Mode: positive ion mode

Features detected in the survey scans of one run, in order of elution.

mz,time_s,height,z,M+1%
611.476,960,3.8e1,-,-
933.623,960,2.7e1,-,-
564.541,961,5.8e1,-,-
814.503,961,5.3e1,-,-
286.298,961,2.7e1,-,-
689.653,961,2.2e1,-,-
593.585,961,4.7e1,-,-
652.666,961,3.6e1,-,-
661.636,961,2.5e1,-,-
704.688,961,2.4e1,-,-
570.599,961,2.4e1,-,-
549.528,961,2.3e1,-,-
673.640,961,1.8e1,-,-
582.590,962,5.4e1,-,-
605.577,962,3.9e1,-,-
609.598,962,2.9e1,-,-
594.584,962,6.5e1,-,-
615.402,962,4.8e1,-,-
593.571,962,4.5e1,-,-
581.571,962,4.3e1,-,-
688.670,962,3.1e1,-,-
317.208,962,2.7e1,-,-
672.646,962,2.5e1,-,-
435.288,962,2.3e1,-,-
651.430,962,2.1e1,-,-
526.432,962,1.4e1,-,-
664.666,963,4.6e1,-,-
595.595,963,4.0e1,-,-
649.630,963,3.4e1,-,-
658.628,963,2.8e1,-,-
670.635,963,1.8e1,-,-
639.404,963,1.3e1,-,-
590.564,963,6.2e1,-,-
624.635,963,5.3e1,-,-
596.603,963,5.2e1,-,-
146.981,963,4.1e1,-,-
649.401,963,4.0e1,-,-
603.543,963,3.4e1,-,-
565.536,963,3.2e1,-,-
607.587,964,4.2e1,-,-
